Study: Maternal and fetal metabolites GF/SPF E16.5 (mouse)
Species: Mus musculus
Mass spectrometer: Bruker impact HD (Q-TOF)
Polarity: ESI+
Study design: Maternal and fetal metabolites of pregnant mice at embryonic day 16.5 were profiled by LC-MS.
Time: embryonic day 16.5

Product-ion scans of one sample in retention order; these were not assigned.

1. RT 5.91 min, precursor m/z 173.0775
173.0782=1000
131.9296=213
132.9267=134
169.9874=98
150.0133=92
132.0020=89
114.0896=85
149.9391=79
149.9972=69
154.9401=52

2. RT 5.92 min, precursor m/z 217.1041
217.1033=1000
212.9928=109
177.1201=40
109.0982=29
215.0930=29
188.9271=27
134.8871=25
192.9985=25
99.0797=23
199.9983=23

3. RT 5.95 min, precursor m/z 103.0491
88.0226=1000
97.0287=872
79.0199=523
100.0041=128
100.0324=100

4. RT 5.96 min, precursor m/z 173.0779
173.0794=1000
150.0137=108
131.0206=89
149.0096=78
166.9492=70
80.9902=67
130.0621=67
131.9297=67
132.8921=62
133.9743=54

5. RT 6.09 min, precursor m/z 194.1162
194.1191=1000
135.0368=199
180.9941=117
107.0514=114
136.0459=110
131.0313=103
151.0480=82
175.9787=60

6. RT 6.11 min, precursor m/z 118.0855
118.0857=1000
117.0323=64
118.1202=64
117.9568=58
118.0168=58

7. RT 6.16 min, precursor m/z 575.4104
575.4109=1000
554.5001=52
534.8734=51
448.1231=39
474.2354=38
339.2895=36
285.9622=35
252.0024=33
418.8439=33
426.8671=33

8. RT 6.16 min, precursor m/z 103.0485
88.0232=1000
97.0270=662
100.0317=124
79.0180=109
103.0501=60
97.0851=43
96.8750=24

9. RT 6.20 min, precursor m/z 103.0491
88.0224=1000
97.0267=829
79.0162=262
100.0329=83
103.0473=71
84.9475=62
100.1381=41

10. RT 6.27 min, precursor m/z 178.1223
178.1250=1000
116.0017=227
135.0052=153
119.0459=146
159.0071=119
74.9285=85
137.0693=85
149.0075=71
140.9946=61
153.9373=47

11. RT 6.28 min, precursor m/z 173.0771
173.0782=1000
149.9399=184
131.0186=100
151.9681=92
149.0159=89
85.0389=81
131.0565=76
133.9270=54
151.9337=46

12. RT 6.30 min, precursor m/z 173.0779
173.0772=1000
149.9401=173
131.9311=148
131.0284=96
149.9626=93
130.0588=77
133.9242=77
129.9780=74
147.0951=63
140.9473=58

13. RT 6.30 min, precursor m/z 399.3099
399.3104=1000
248.9827=119
347.7873=119
307.1413=115
336.9600=108
272.9360=104
335.4032=104
311.2843=93
366.2137=93
264.2703=89

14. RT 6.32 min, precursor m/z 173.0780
173.0787=1000
149.9372=236
84.9588=109
131.9472=84
153.9370=80

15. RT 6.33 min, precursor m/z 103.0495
88.0236=1000
97.0284=793
79.0168=698
74.9740=112
100.0317=84
84.9589=46

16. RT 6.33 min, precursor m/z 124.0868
124.0865=1000
100.0326=65

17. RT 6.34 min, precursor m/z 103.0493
88.0235=1000
79.0175=394
97.0275=285

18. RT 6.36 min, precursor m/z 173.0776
173.0770=1000
151.9397=104
112.9523=101
130.0621=94
149.9419=86
133.9676=65
154.9667=65
141.9814=58

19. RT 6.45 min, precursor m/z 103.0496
88.0218=1000
97.0281=629
79.0159=350
100.0315=161
103.0485=97
79.1011=85

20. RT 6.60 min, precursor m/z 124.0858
124.0864=1000
113.0186=80
122.0325=78
84.9583=46
113.9628=46

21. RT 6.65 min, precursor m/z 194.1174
194.1188=1000
135.0422=202
159.0049=153
140.9064=107
124.9776=86
133.0858=86
177.0238=83
133.9312=76
154.0933=73
170.9727=73

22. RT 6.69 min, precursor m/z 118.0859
118.0840=1000
108.0040=97
97.5155=94
96.5072=87

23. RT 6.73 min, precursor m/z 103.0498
97.0268=1000
88.0238=722
79.0179=445

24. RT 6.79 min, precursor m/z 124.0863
124.0848=1000
113.9626=274
102.0369=144
107.0595=88

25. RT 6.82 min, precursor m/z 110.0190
87.0027=1000
96.0099=904
99.0110=422
105.0129=296
108.0214=274
97.0104=222
98.0125=215
90.9423=207
95.0134=207
107.0195=178

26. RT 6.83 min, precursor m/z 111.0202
99.0113=1000
96.0098=760
97.0094=535
87.0016=507
98.0094=281
105.0184=203
106.0099=143
88.0038=101

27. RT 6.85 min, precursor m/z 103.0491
88.0228=1000
97.0264=438
79.0158=423
103.0480=87
96.9850=51

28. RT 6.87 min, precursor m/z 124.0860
124.0867=1000
113.9607=75
82.0264=42

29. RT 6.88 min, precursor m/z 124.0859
124.0852=1000
100.0292=103
90.9475=55
84.9556=48

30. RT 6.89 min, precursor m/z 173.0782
173.0750=1000
131.9270=59
149.9355=53
153.9576=46

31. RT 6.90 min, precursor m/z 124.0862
124.0862=1000
97.0304=108
109.0330=86
83.0611=83

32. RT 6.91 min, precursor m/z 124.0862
124.0855=1000
91.0248=74
107.0620=46
100.0326=44

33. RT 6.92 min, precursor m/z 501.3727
501.3755=1000
372.1993=103
459.0443=67
283.0875=65
354.0030=65
334.8730=58
338.9570=54
432.0890=54
440.3860=54
305.9642=51

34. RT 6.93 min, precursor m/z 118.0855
118.0860=1000
98.0167=84
106.9919=51

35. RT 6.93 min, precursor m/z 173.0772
173.0789=1000
149.9384=334
131.9304=143
168.9773=90
132.8887=60
154.0870=60

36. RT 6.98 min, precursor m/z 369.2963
369.2995=1000
80.9453=192
129.0531=188
250.0875=188
330.9862=153
367.0259=114
129.0174=109
142.9448=109
258.8427=105
306.9733=105

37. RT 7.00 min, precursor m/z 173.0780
173.0789=1000
89.9359=106
132.9594=95
76.9221=80
153.9595=80
132.0733=77
132.9262=66
150.9654=47
133.9162=44

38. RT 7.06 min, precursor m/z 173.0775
173.0797=1000
131.0045=155
98.0174=113
133.0200=109
131.9515=94
149.9434=94
151.9434=76
132.8924=72

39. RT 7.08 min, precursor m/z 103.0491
88.0230=1000
79.0152=361
97.0276=255
101.0261=86
100.0332=83
103.0483=51

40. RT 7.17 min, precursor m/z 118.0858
118.0845=1000
98.0166=130

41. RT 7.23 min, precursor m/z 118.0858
118.0860=1000
113.2950=128
114.9814=44

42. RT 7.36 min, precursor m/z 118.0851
118.0855=1000
117.9577=136
118.0613=73
116.9713=60

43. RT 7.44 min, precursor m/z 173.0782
173.0786=1000
131.9274=185
149.8868=112
130.0607=97
153.0396=91
131.9504=64
149.9383=55
145.0739=49

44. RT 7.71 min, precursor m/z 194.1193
194.1181=1000
135.0403=206
141.9608=179
95.0501=170
167.1092=135
119.9873=117
173.0223=112
132.8873=85
185.0030=81

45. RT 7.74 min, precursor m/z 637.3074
637.3043=1000
581.2482=818
337.0269=500
582.2466=304
393.0813=301
525.1747=170
331.1801=162
295.0987=91
339.0186=82
479.6940=82

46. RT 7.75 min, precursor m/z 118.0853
118.0853=1000
116.9699=329
117.9551=64
117.9792=50

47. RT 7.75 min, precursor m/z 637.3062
637.3033=1000
581.2344=430
525.1839=333
337.0246=262
582.2416=245
393.0812=171
175.0185=100
240.9039=94
533.8416=91
394.0979=85

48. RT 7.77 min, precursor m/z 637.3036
637.3023=1000
337.0261=544
581.2434=389
583.2577=213
560.8613=184
151.0150=142
370.7422=125
199.9787=121
242.0461=117
393.0580=117

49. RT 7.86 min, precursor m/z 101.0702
101.0690=1000
98.0048=191
89.0030=153
79.0110=122
97.0182=103

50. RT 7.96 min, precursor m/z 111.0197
88.0030=1000
100.0086=783
96.0081=675
106.0127=518
97.0117=458
105.0145=422
87.0010=398
91.0263=361
109.0194=361
99.0154=337

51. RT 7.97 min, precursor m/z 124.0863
124.0853=1000
96.0532=42

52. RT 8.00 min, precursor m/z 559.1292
559.1288=1000
556.4450=150
91.0589=141
481.2332=137
248.0596=124
82.9436=120
287.0461=120
438.7902=120
140.9026=115
153.9774=115

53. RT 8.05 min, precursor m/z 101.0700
101.0701=1000
98.0044=131
88.0154=67
76.9300=34

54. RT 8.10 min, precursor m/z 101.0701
101.0701=1000
88.0226=200
98.0088=72
90.0010=64

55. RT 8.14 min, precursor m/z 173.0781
173.0779=1000
155.9716=97
150.9711=93
154.9678=81
141.9585=65

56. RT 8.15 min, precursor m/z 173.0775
173.0774=1000
149.9382=115
149.9702=93
169.9547=93
131.9295=87
153.9572=87
159.0118=84
127.0840=78
132.1035=78
130.0338=75

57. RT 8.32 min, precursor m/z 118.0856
118.0853=1000
118.0687=260
116.9711=214
117.9594=52

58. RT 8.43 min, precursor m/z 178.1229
178.1237=1000
119.0495=114
153.9338=71
101.0936=64
128.9863=62
136.8810=55
173.9423=52
154.9392=45

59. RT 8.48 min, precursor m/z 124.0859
124.0857=1000
107.0586=65
115.9637=51

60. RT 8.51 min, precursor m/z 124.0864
124.0840=1000
107.0622=52
83.0584=48
